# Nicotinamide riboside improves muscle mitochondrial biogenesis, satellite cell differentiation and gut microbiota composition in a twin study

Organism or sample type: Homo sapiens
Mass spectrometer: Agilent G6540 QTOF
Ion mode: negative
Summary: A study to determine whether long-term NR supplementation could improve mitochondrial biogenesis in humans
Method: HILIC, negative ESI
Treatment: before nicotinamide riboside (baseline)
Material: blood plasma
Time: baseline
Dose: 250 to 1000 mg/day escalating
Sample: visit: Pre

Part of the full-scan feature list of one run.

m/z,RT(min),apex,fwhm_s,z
300.994,0.49,1.9e3,34,-
515.001,0.49,1.8e3,9,-
497.000,0.49,1.7e3,9,-
637.004,0.49,1.7e3,24,-
494.996,0.49,1.7e3,45,-
306.999,0.49,1.7e3,5,-
322.993,0.49,1.6e3,12,-
521.001,0.49,1.6e3,12,-
590.992,0.49,1.4e3,8,-
421.002,0.49,1.4e3,4,-
621.002,0.49,1.4e3,18,-
699.004,0.49,1.4e3,39,-
349.203,0.49,1.3e3,7,-
335.223,0.50,1.0e4,3,1
230.995,0.50,4.6e3,3,-
406.996,0.50,1.8e3,23,-
430.996,0.50,1.4e3,45,-
619.005,0.50,1.4e3,35,-
373.202,0.50,1.3e3,4,-
346.994,0.50,1.3e3,37,-
213.023,0.51,1.4e4,2,-
749.004,0.51,1.5e3,27,-
188.987,0.52,1.5e4,2,-
423.006,0.52,2.5e3,6,-
367.212,0.53,1.7e3,9,-
341.000,0.53,1.7e3,7,-
375.218,0.54,1.5e3,5,-
407.207,0.55,2.4e3,3,-
314.991,0.56,1.7e3,50,-
498.994,0.56,1.4e3,5,-
367.159,0.57,3.5e4,3,1
472.995,0.57,1.3e3,4,-
737.335,0.58,7.5e3,2,-
438.999,0.58,1.7e3,4,-
369.173,0.59,9.4e3,3,1
178.881,0.59,5.7e3,5,-
180.879,0.59,3.5e3,5,-
397.206,0.60,1.2e4,2,-
186.104,0.63,1.3e3,25,-
354.995,0.65,1.5e3,18,-
444.990,0.65,1.5e3,8,-
420.999,0.65,1.5e3,8,-
850.559,0.66,1.2e4,2,1
852.574,0.66,8.3e3,2,1
854.589,0.66,6.8e3,2,1
276.993,0.66,3.2e3,10,-
244.989,0.66,2.6e3,17,-
473.001,0.66,1.9e3,22,-
192.991,0.66,1.5e3,12,-
488.996,0.66,1.5e3,43,-
590.998,0.66,1.3e3,6,-
570.999,0.66,1.3e3,17,-
830.589,0.67,1.8e4,2,1
828.573,0.67,1.4e4,2,1
826.560,0.67,1.3e4,2,1
432.994,0.67,1.7e3,10,-
423.003,0.67,1.7e3,17,-
344.984,0.67,1.6e3,8,-
534.997,0.67,1.5e3,29,-
338.997,0.67,1.4e3,24,-
383.001,0.67,1.3e3,7,-
802.559,0.68,4.5e4,2,1
804.573,0.68,2.5e4,2,1
464.999,0.68,1.6e3,21,-
354.988,0.68,1.4e3,6,-
372.999,0.68,1.4e3,8,-
516.997,0.68,1.3e3,23,-
862.580,0.69,5.7e3,2,1
860.563,0.69,3.4e3,6,1
455.003,0.69,1.4e3,8,-
480.998,0.69,1.3e3,42,-
834.549,0.70,9.6e3,4,1
844.569,0.70,8.9e3,2,1
846.584,0.70,8.4e3,2,1
842.552,0.70,4.9e3,2,-
816.538,0.70,4.6e3,2,-
868.567,0.70,1.7e3,3,-
418.990,0.70,1.5e3,4,-
388.996,0.70,1.4e3,59,-
292.990,0.70,1.4e3,12,-
474.993,0.70,1.3e3,9,-
583.003,0.70,1.3e3,5,-
322.998,0.70,1.3e3,7,-
818.554,0.71,2.6e4,2,1
540.995,0.71,1.7e3,65,-
438.998,0.71,1.6e3,17,-
548.997,0.71,1.4e3,7,-
318.988,0.71,1.4e3,20,-
414.994,0.71,1.4e3,20,-
882.546,0.72,3.9e3,4,1
874.542,0.72,1.9e3,9,1
886.573,0.72,1.9e3,3,-
446.995,0.72,1.5e3,23,-
291.006,0.72,1.4e3,9,-
584.998,0.72,1.3e3,31,-
518.992,0.72,1.3e3,12,-
858.549,0.73,5.3e3,3,1
884.563,0.73,2.7e3,3,-
856.534,0.73,2.2e3,4,1
426.990,0.73,1.9e3,6,-
